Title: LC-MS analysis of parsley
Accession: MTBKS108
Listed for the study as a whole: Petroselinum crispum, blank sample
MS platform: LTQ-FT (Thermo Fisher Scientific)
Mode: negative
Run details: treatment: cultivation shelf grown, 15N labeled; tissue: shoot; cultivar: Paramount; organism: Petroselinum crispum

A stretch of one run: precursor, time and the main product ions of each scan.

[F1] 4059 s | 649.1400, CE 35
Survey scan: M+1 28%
 Peak m/z   rel_int
 606.2326       100
 465.3602        36
 604.1651        26
 586.6336        14
 483.1720        14
 343.2059        13
 466.3685        13
 631.5083        12
 590.3949        11
 588.5902         9
 329.3528         8
 634.6238         7
 566.3002         7
 565.2636         7
 641.2482         6
 570.4905         5
 190.9850         5
 613.2877         5
 594.0158         5
 490.1017         5
 618.7650         4
 313.2819         4
 627.0565         4
 462.2501         4
 316.0850         4
 391.2130         4
 337.2200         3
 404.1174         3

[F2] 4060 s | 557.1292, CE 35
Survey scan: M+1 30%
 Peak m/z   rel_int
 514.2985       100
 512.0001         6
 465.1512         4
 431.0139         3
 385.3318         3
 462.0029         3
 535.4101         3
 164.1055         3
 472.2374         3
 202.9548         3
 548.5480         3
 349.1296         2
 227.2876         2
 536.7228         2
 515.2724         2
 484.4561         2
 258.3004         2
 526.3123         2
 539.6166         2
 395.2349         1
 326.3480         1
 257.0989         1
 457.2923         1
 455.4825         1

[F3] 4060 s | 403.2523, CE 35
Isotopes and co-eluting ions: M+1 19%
 Peak m/z   rel_int
 357.2256       100
 339.3786        67
 385.4508        58
 384.8029        39
 359.2872        11
 307.1311         9
 308.8400         9
 305.3301         8
 389.1022         7
 374.8939         6
 233.2159         5
 388.4156         5
 200.9923         5
 371.4070         5
 329.3830         5
 311.7151         5
 258.8805         4
 315.7504         4
 361.1337         3
 289.1408         3
 300.8436         3
 173.1787         3
 272.0625         3
 367.3655         3
 181.0358         2
 287.3005         2
 319.1851         2
 386.2097         2

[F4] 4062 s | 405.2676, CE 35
 Peak m/z   rel_int
 359.2166       100
 341.3961        39
 387.2470        24
 361.1484        12
 359.8831         4
 263.3072         3
 382.1518         3
 334.9530         3
 369.2375         2
 308.9423         2
 377.0644         2
 307.3428         2
 373.4516         2
 390.4313         2
 290.8779         1
 337.2712         1
 317.2310         1
 313.2203         1
 287.2895         1
 240.8919         1
 351.3532         1
 371.1085         1

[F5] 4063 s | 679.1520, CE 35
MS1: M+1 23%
 Peak m/z   rel_int
 635.3169       100
 660.8650        29
 661.4897        14
 617.1375        13
 633.6375        11
 647.4206         9
 592.9255         6
 587.5779         6
 545.0758         6
 646.3264         5
 391.2148         5
 652.5671         5
 538.8865         4
 591.7170         4
 619.3733         4
 599.5978         4
 571.8500         3
 524.1915         3
 605.3387         3
 575.3273         3
 540.2164         3
 431.4706         3
 603.3107         3
 344.9427         2
 418.4398         2
 421.4151         2
 402.8290         2
 579.3966         2

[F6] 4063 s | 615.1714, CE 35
 Peak m/z   rel_int
 471.2296       100
 469.1618        54
 451.3073        33
 513.1665        29
 425.2618        18
 427.2944        17
 569.3400        15
 531.9800        12
 325.2640        12
 570.3751        10
 553.2287         9
 554.1802         9
 307.1525         8
 571.5464         8
 597.5146         8
 599.9152         6
 409.3940         6
 568.4866         5
 351.2444         5
 283.1177         5
 452.1727         4
 423.4757         4
 318.2996         4
 421.6876         3
 415.4327         3
 527.0693         3
 595.7975         3
 265.8226         3

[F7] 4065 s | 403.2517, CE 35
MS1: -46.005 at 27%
 Peak m/z   rel_int
 359.3209       100
 341.3658        18
 387.2044         9
 203.0137         5
 306.3127         4
 361.3255         3
 317.1469         3
 370.1227         3
 321.0225         2
 192.8551         2
 308.8402         2
 251.1068         2
 340.2479         2
 329.2795         2
 297.0280         1
 343.4185         1
 377.4590         1
 310.9648         1
 283.1772         1
 304.0385         1
 337.1104         1
 305.3630         1

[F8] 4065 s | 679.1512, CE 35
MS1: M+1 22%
 Peak m/z   rel_int
 635.3480       100
 661.3881        14
 634.7385         8
 471.5436         8
 647.3898         8
 633.4413         7
 660.1926         6
 617.3952         6
 646.4269         4
 498.1830         4
 505.3230         3
 632.2193         3
 467.3223         2
 636.5297         2
 494.1566         2
 641.2717         2
 468.1284         2
 235.2045         2
 651.3373         1
 345.1364         1
 657.4686         1
 615.8156         1
 447.4574         1

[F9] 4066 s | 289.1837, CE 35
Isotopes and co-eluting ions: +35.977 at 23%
 Peak m/z   rel_int
 271.1915       100
 273.2762         2
 245.0952         2

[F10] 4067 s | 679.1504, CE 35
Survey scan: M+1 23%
 Peak m/z   rel_int
 635.2969       100
 646.9447        12
 660.5458        11
 661.3550         7
 604.7285         6
 633.3524         5
 585.2468         2
 618.3416         2
 351.3019         2
 515.0433         2
 611.4415         2
 589.2009         2
 394.2539         2
 619.4485         2
 547.4354         1
 559.6246         1
 249.2493         1
 579.6487         1
 542.0367         1
 632.4783         1
 225.1043         1
 621.0371         1
 645.6418         1

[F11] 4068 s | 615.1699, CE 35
 Peak m/z   rel_int
 469.2333       100
 471.2595        91
 427.2348        51
 571.1916        51
 425.0568        31
 317.1534        14
 543.3628        13
 257.1491        13
 513.2487        12
 325.0996        12
 553.4155        11
 307.1636        11
 568.9908        10
 434.7402        10
 596.4135        10
 556.3522         9
 570.1035         9
 312.2898         8
 509.4534         8
 477.3179         8
 453.3016         7
 587.6630         7
 541.3668         6
 597.4721         6
 551.4317         6
 305.1486         6
 606.3761         6
 552.4138         5

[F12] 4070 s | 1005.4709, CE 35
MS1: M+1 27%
 Peak m/z   rel_int
 309.1577       100
 986.1797        81
 811.7452        49
 643.5906        33
 699.8824        24
 875.7938        20
 308.1985        20
 794.1256        15
 987.3672        14
 573.3041        14
 849.1954        13
 693.2406        11
1000.2386        11
 959.3451        10
 839.1848         8
 961.6490         8
 728.5627         6
 874.7631         4

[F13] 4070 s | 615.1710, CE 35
 Peak m/z   rel_int
 469.2079       100
 471.1940        63
 427.2914        54
 307.1684        32
 571.3371        23
 552.7189        18
 509.1860        18
 553.4811        15
 425.2893        13
 451.1504        12
 554.9641        12
 597.2913        12
 520.3165        11
 513.2538         9
 569.3411         7
 447.2125         7
 585.4397         6
 268.9371         5
 318.1379         5
 219.2268         5
 525.4512         5
 606.6393         4
 273.0053         4
 314.0550         4
 527.7888         4
 550.4110         4
 544.8329         4
 587.5359         3

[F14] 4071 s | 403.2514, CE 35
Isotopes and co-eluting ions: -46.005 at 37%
 Peak m/z   rel_int
 357.0938       100
 339.3380        65
 371.2827        39
 385.2929        34
 199.0129         8
 318.8617         8
 210.8038         7
 368.2077         7
 226.9978         5
 306.6651         5
 289.1006         5
 342.8056         4
 359.2526         4
 369.3871         4
 181.0983         4
 374.8191         4
 317.2326         4
 345.1312         3
 171.1663         3
 341.2498         3
 348.9666         3
 243.2173         3
 191.1096         3
 261.2489         3
 246.7668         3
 295.7899         2
 367.3452         2
 156.9904         2

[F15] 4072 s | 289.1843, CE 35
 Peak m/z   rel_int
 271.2028       100
 273.2817         2

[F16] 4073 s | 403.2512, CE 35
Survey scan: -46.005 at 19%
 Peak m/z   rel_int
 359.2928       100
 341.2272        31
 387.2065        10
 373.2043         5
 313.0223         3
 389.1969         3
 299.1200         3
 387.9139         2
 369.1657         2
 329.2349         2
 377.1711         2
 375.0603         1
 243.2178         1
 230.8813         1
 225.1155         1

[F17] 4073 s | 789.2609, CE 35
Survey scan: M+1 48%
 Peak m/z   rel_int
 770.6175       100
 665.4355        71
 766.1533        51
 753.0801        50
 745.4675        43
 377.2456        39
 771.4186        37
 629.0064        37
 645.2408        34
 759.2093        31
 659.1959        30
 458.3275        29
 390.9812        25
 414.3548        24
 711.2763        23
 605.2141        22
 743.4830        22
 587.2208        20
 614.2993        20
 557.8035        20
 721.7523        15
 756.7240        13
 459.0707        13
 744.0945        12
 475.8885         9
 742.7452         9
 456.3510         9
 668.5505         8

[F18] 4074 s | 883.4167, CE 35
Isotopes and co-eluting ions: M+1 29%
 Peak m/z   rel_int
 836.8879       100
 605.5527        69
 699.5604        54
 729.3824        49
 655.5902        48
 673.4105        46
 663.6254        39
 546.0549        35
 826.9464        33
 563.4758        32
 865.4815        31
 837.9567        30
 411.4277        29
 587.1638        29
 839.6613        26
 675.4437        24
 789.6860        21
 825.5729        17
 754.8426        17
 855.3021        17
 753.0896        16
 545.3897        15
 799.0206        15
 618.2672        13
 707.2483        13
 766.6086        12
 723.4090        11
 491.4000        10

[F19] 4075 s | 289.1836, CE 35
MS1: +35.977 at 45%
 Peak m/z   rel_int
 271.2064       100
 273.2580         2
 245.0446         2

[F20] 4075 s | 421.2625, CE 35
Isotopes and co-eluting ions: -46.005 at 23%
 Peak m/z   rel_int
 357.3359       100
 402.9970        65
 377.2438        49
 339.2716        46
 325.3006        45
 374.8447        30
 321.8412        24
 404.1300        22
 341.2226        19
 346.8301        14
 185.0981        13
 279.3349        10
 329.3845         9
 211.1694         7
 241.1004         7
 299.3026         7
 389.0212         7
 152.9082         6
 285.1503         6
 213.1743         6
 203.2472         6
 253.2430         5
 323.2311         5
 275.2024         5
 305.3186         5
 386.3135         4
 363.2222         3
 229.0798         2

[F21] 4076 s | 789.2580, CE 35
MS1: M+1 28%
 Peak m/z   rel_int
 766.7526       100
 659.8016        71
 638.9420        66
 753.1242        63
 705.8036        62
 566.9661        60
 743.2431        51
 780.0526        48
 746.0591        43
 597.3680        42
 771.8325        40
 745.4241        39
 724.9753        39
 603.6794        38
 539.1207        38
 765.4174        36
 725.8209        34
 529.5953        33
 633.5068        29
 721.5819        26
 524.8843        26
 771.0572        24
 425.3884        23
 728.8204        23
 457.1370        20
 654.9961        17
 742.6365        17
 770.2284        16

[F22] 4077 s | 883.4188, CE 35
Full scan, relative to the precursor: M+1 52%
 Peak m/z   rel_int
 839.0601       100
 591.5880        95
 839.6972        90
 865.4979        55
 748.9658        43
 862.8307        42
 588.4892        41
 846.5327        35
 552.2686        35
 483.2962        34
 545.0916        27
 810.2440        25
 799.5240        24
 673.6498        23
 637.6218        22
 305.1688        21
 791.1927        20
 546.2308        18
 831.9208        17
 688.5344        17
 823.8296        16
 793.3777        16
 617.0873        16
 836.4399        16
 821.2243        14
 775.3478        11
 837.3466        11
 508.2485        11

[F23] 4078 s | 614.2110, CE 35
 Peak m/z   rel_int
 595.7090       100
 449.1497        87
 568.3051        62
 547.9783        53
 317.0462        51
 551.3768        47
 569.0599        44
 596.6325        44
 518.3452        42
 577.4576        35
 482.0668        34
 605.3740        34
 589.3252        33
 433.6503        33
 570.5130        32
 379.3873        30
 502.5071        30
 415.2274        27
 530.3614        27
 549.2068        26
 225.1600        22
 496.8920        22
 445.2440        22
 490.1808        21
 432.4968        19
 541.2271        17
 479.2386        16
 318.3881        16

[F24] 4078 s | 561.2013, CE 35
 Peak m/z   rel_int
 517.3329       100
 543.2795        65
 469.3594        53
 507.3234        41
 253.1712        40
 473.4586        38
 325.3478        28
 515.1371        27
 390.2590        21
 314.8318        19
 437.2842        18
 529.1375        16
 518.4583        14
 487.5009        13
 516.6057        11
 467.3131         8
 409.0747         8
 456.4335         8
 196.2377         8
 328.2587         7
 525.3661         6
 531.0273         6
 499.2141         6
 550.7154         5
 465.2361         4
 393.2911         4

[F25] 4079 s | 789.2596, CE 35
 Peak m/z   rel_int
 771.0565       100
 745.3017        83
 742.9524        57
 707.5331        44
 760.7255        25
 619.3586        21
 706.4595        16
 459.4319        16
 411.1842        15
 261.2578        14
 497.4090        14
 681.2510        13
 787.0690        12
 617.3225        12
 479.2562        11
 744.6495        10
 400.1503        10
 616.3568         9
 290.2286         9
 293.3250         8
 654.3571         8
 753.7823         7
 771.8533         7
 677.3347         6
 630.5733         5
 743.7856         5
 349.3672         3
 458.2036         3

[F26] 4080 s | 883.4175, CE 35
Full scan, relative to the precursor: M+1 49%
 Peak m/z   rel_int
 836.9490       100
 846.4929        79
 757.3871        65
 607.4681        57
 839.1087        47
 511.4926        43
 546.4103        41
 555.5364        40
 617.6298        36
 692.5638        31
 565.4808        25
 802.3231        22
 411.0671        22
 739.2800        20
 821.4858        19
 371.3213        17
 604.7606        15
 525.0767        15
 602.4880        15
 752.3620        14
 633.6174        13
 744.2068        13
 860.0139        10
 861.5819         8
 412.1274         8
 495.2449         5

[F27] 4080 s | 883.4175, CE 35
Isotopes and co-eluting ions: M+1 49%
 Peak m/z   rel_int
 865.7715       100
 839.2891        65
 674.5554        62
 372.0639        56
 800.3037        55
 711.2253        43
 746.7224        42
 553.7495        33
 866.4398        33
 770.0889        23
 867.2050        21
 876.8115        19
 808.5643        19
 637.0953        18
 605.4440        17
 852.2784        17
 458.0197        13
 776.4307        11
 840.5408        10
 607.8842         8

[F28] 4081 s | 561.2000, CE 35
 Peak m/z   rel_int
 457.0526       100
 525.2427       100
 469.4885        97
 515.1854        92
 472.9515        91
 417.1616        75
 480.7586        70
 543.3536        65
 501.5688        62
 393.1528        57
 235.0710        51
 516.7178        48
 477.8862        45
 221.1007        42
 235.9147        41
 545.2360        40
 503.1995        37
 534.2964        34
 301.2598        33
 353.4017        31
 559.3751        21
 528.6337        20
 489.8270        19
 357.0400        15
 399.4182        14

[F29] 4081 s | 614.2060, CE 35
 Peak m/z   rel_int
 570.4406       100
 586.8219        83
 569.6318        79
 595.7559        75
 316.9352        69
 591.4147        65
 310.1961        54
 581.2078        41
 545.1288        40
 551.4211        40
 491.2378        40
 518.1177        40
 592.5508        38
 270.0674        36
 501.1236        33
 431.2802        31
 600.6071        31
 583.2267        26
 243.1840        24
 471.5504        24
 461.2842        23
 578.2856        23
 264.0042        21
 508.3137        21
 318.2348        19
 596.3606        17
 297.2689        16
 542.4092        14

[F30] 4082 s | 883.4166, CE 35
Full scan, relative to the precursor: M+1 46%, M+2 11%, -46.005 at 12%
 Peak m/z   rel_int
 865.7180       100
 758.1967        36
 443.0789        26
 838.2912        22
 674.5206        22
 722.2168        20
 840.7953        15
 827.7617        15
 862.0734        13
 472.3293        12
 617.4879        11
 867.4481        11
 799.9968        11
 854.4140         9
 848.4589         8
 253.2555         8
 743.5928         8
 839.4539         7
 692.1235         6
 304.8606         6
 701.0960         5
 866.3428         4
 741.2019         3
 559.4308         3
 806.8162         3
 401.7202         3

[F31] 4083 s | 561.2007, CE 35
 Peak m/z   rel_int
 543.4017       100
 515.2932        67
 487.1667        44
 413.0537        37
 517.1501        36
 546.4579        31
 544.1785        24
 391.2093        22
 436.3879        20
 254.8598        20
 222.2222        18
 418.4050        15
 514.4554        14
 196.9473        12
 493.3079        11
 225.0906        11
 469.2337        11
 417.6889        10
 241.1456         9
 501.8231         9
 432.9308         8
 409.3341         6
 356.3040         4
 301.2565         3

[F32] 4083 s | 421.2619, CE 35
 Peak m/z   rel_int
 375.1246       100
 325.3772        62
 357.3546        44
 403.1639        35
 377.1377        19
 390.9749        15
 339.2480        13
 343.3100        12
 359.0243        10
 341.1888        10
 386.1083        10
 311.3072         9
 389.0425         7
 184.8683         7
 312.9053         7
 393.2196         7
 321.3228         6
 285.1283         6
 385.3136         6
 229.2529         5
 365.3742         5
 304.2526         5
 380.9557         5
 367.2610         4
 353.4145         4
 259.1848         4
 331.1783         4
 247.0722         3

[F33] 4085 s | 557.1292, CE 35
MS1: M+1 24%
 Peak m/z   rel_int
 513.2639       100
 538.6518         2
 471.1224         2
 523.3370         2
 349.1914         2
 481.0473         1

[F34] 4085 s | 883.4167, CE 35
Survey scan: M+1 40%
 Peak m/z   rel_int
 840.5798       100
 837.8955        52
 750.5186        38
 674.3039        37
 782.4800        24
 689.3597        24
 525.4699        22
 412.3347        22
 756.0175        22
 864.4443        19
 541.7026        18
 807.8845        18
 556.5460        18
 446.0690        16
 737.8051        16
 586.0966        14
 793.3212        14
 820.8101        13
 666.2683        13
 866.2908        11
 693.6162        11
 868.7217        10
 568.5546        10
 863.2087        10
 397.9857        10
 759.8580         9
 865.4308         9
 601.6302         8

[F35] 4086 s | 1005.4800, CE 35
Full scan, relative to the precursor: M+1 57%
 Peak m/z   rel_int
 309.2328       100
 987.7870        21
 961.5676        15
 776.2809        14
 503.4180        13
 969.7224        13
 701.1678        13
 986.3831        12
 687.2460         7
 966.3306         6
 530.5796         6
 917.6956         4
 985.7781         4
 958.9811         4
 367.6679         3
 960.8652         3
 909.0529         2
 925.8749         2
 752.0726         2
 559.2947         2

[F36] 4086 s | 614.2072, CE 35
 Peak m/z   rel_int
 596.4303       100
 568.1910        71
 578.3738        46
 508.9250        44
 499.3511        40
 287.3543        39
 451.5256        33
 567.1635        32
 445.3377        24
 527.1274        22
 463.4855        20
 597.1423        18
 558.9681        18
 226.1443        16
 595.2609        16
 491.6951        15
 529.5639        14
 521.8279        14
 318.0330        14
 419.4654        14
 372.3696        12
 172.9710        11
 528.2665        10
 317.0899         9
 543.0250         9
 303.1340         8
 541.4766         8
 498.3679         8

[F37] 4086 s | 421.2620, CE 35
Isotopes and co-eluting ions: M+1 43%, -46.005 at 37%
 Peak m/z   rel_int
 357.2490       100
 374.9062        71
 403.1620        45
 339.0991        41
 307.2690        22
 185.1014        14
 347.1984        12
 253.1970        12
 349.4141        10
 377.1916         9
 289.2562         9
 383.0090         8
 333.3094         8
 393.6739         8
 248.1491         7
 241.0171         7
 413.5060         6
 233.0037         6
 170.8274         6
 387.7489         6
 194.8742         6
 389.1642         5
 294.1421         5
 181.0698         5
 231.0438         5
 156.8416         4
 296.3085         4
 217.8542         4

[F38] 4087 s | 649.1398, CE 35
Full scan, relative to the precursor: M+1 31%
 Peak m/z   rel_int
 605.2025       100
 465.3778         9
 603.7340         8
 630.6614         4
 631.3234         4
 587.4108         3
 616.2023         3
 329.2769         3
 467.3162         1
 488.0502         1
 351.1401         1
 261.2173         1
 344.9854         1
 336.3581         1
 561.1797         1
 395.1721         1

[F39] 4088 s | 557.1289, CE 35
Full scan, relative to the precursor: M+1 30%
 Peak m/z   rel_int
 513.2394       100
 471.2936         5
 529.5103         2
 539.2546         2
 511.3060         2
 349.2018         2
 257.2185         1
 521.8649         1
 499.2126         1

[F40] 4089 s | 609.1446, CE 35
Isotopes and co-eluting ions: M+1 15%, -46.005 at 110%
 Peak m/z   rel_int
 590.2123       100
 541.5772        44
 591.2661        37
 562.3867        31
 565.8865        30
 475.1079        29
 554.9912        28
 300.9202        23
 563.3593        22
 492.2049        22
 293.2960        19
 359.3857        19
 309.6678        18
 477.1281        17
 476.3391        15
 369.1199        15
 564.4662        14
 593.4468        13
 272.1248        13
 235.0347        12
 419.4415        12
 313.3875        12
 524.6896        11
 403.3904        10
 304.1479        10
 405.4771         9
 257.1418         9
 271.2161         9

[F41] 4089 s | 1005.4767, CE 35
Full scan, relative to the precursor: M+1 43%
 Peak m/z   rel_int
 309.1597       100
 308.2402        46
 988.7726        29
 871.2162        21
 985.8907        20
 907.3975        20
 917.3358        20
 976.0171        14
 945.9844        14
 911.7300        13
 962.5791        12
 290.9859        12
 921.2006        12
 937.3851        10
 669.4333        10
 471.2012         9
 552.4166         9
 929.3752         9
 987.5779         8
 715.4960         8
 973.5603         7
 681.3903         6
 756.1200         6
 959.6487         5

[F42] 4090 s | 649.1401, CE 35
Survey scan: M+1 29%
 Peak m/z   rel_int
 605.3326       100
 631.1292        16
 465.4517         8
 617.4095         6
 603.8584         6
 483.2609         6
 626.7766         5
 399.3928         4
 631.7646         4
 629.8707         3
 601.8387         3
 563.3307         3
 616.2973         3
 337.0929         2
 565.6834         2
 573.4833         2
 495.4118         2
 602.6133         2
 224.9639         2
 561.2334         2
 393.3871         2
 183.0194         2
 312.2621         2
 503.4956         2
 591.0630         2
 427.0001         2
 548.3074         2
 360.3555         2

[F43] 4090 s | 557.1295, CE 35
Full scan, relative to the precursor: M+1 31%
 Peak m/z   rel_int
 513.1587       100
 471.1807         5
 538.3885         4
 510.9932         3
 539.4118         2
 349.1454         2
 534.5649         1
 429.1371         1
 519.4849         1
 390.3467         1
 456.1992         1

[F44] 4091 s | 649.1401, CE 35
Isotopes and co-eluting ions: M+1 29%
 Peak m/z   rel_int
 606.3826       100
 465.4199        32
 605.3919        32
 604.1984        28
 631.2776        20
 632.4100        19
 573.4694        14
 514.1912         8
 587.4420         8
 466.4530         8
 401.6859         8
 600.5098         8
 608.2998         8
 337.2918         8
 328.9182         7
 543.5798         7
 492.4290         7
 585.3542         7
 322.2356         7
 565.7469         7
 622.2731         5
 356.1730         5
 377.1663         5
 369.3247         4
 338.2637         4
 603.0436         4
 570.1183         4
 319.1674         4

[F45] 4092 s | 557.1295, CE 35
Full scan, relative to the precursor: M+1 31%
 Peak m/z   rel_int
 514.4221       100
 513.7664        43
 540.1451        15
 470.3300         6
 325.3923         6
 529.3395         6
 375.4571         4
 469.4675         3
 512.3723         3
 350.2155         3
 299.2662         3
 531.4777         3
 263.0443         3
 530.4001         2
 163.0623         2
 495.2717         2
 393.0299         2
 542.5934         2
 192.1111         2
 237.0037         2
 468.2128         2
 269.1407         2
 356.9695         2
 533.3577         2
 349.4249         1
 262.1971         1
 227.0021         1
 319.2825         1

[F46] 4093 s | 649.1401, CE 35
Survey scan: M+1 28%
 Peak m/z   rel_int
 605.2359       100
 631.1239         7
 465.0756         7
 616.9300         5
 621.5643         4
 602.7163         4
 492.4305         3
 551.4658         2
 466.4587         2
 589.9877         2
 483.4338         2
 587.3594         2
 606.9692         2
 473.3148         2
 305.2025         2
 595.7870         2
 603.6514         1
 555.2404         1
 422.9626         1
 463.2816         1
 523.2652         1
 417.2969         1

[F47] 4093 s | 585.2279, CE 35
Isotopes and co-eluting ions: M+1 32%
 Peak m/z   rel_int
 541.3564       100
 287.2699        20
 241.1208        10
 540.5843         9
 497.3361         4
 539.3581         1
 549.2878         1
 243.1167         1

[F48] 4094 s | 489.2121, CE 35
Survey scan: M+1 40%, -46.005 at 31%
 Peak m/z   rel_int
 443.4359       100
 442.8213        47
 445.7379        30
 471.2125        29
 404.7511        29
 470.3155        23
 321.3510        23
 393.4076        18
 381.3449        15
 142.8330        15
 439.2877        13
 458.2865        12
 469.3847        12
 377.1662        11
 453.8004        10
 444.7858         9
 367.4059         9
 186.7775         8
 228.0881         8
 460.3347         8
 240.9184         8
 319.1102         8
 480.9676         6
 411.3607         6
 255.1802         4
 425.4381         4
 251.1455         4
 317.3046         4

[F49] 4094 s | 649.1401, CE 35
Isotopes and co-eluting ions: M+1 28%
 Peak m/z   rel_int
 606.2278       100
 632.3754        11
 603.5622        11
 587.1985        10
 604.5219        10
 465.1828         9
 631.4716         8
 329.2062         7
 606.8616         6
 630.3021         5
 368.2908         5
 620.8889         4
 483.2821         4
 613.4625         3
 373.4045         3
 586.0264         3
 466.3887         3
 559.3430         2
 324.3499         2
 618.2918         2
 205.1977         2
 289.0369         2
 493.5946         2
 548.1130         1
 397.3075         1
 558.1137         1
 423.1887         1
 305.1025         1

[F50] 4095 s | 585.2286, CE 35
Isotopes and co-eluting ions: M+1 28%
 Peak m/z   rel_int
 541.2466       100
 287.3203        14
 241.1447         7
 497.3013         3
 255.0796         1

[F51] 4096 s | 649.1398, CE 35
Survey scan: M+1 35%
 Peak m/z   rel_int
 606.3201       100
 587.3250        56
 465.3383        47
 605.5165        31
 604.0125        19
 631.4350        14
 355.2365        14
 604.7166        13
 466.4080        12
 626.6519        11
 578.0945        10
 311.1013         9
 573.3285         9
 613.4431         9
 519.7345         9
 396.9968         9
 599.4053         9
 431.2707         8
 434.8609         8
 535.6127         8
 504.0375         8
 467.1592         7
 588.2026         6
 483.1206         6
 354.2449         5
 422.4886         5
 614.5011         5
 518.3477         5
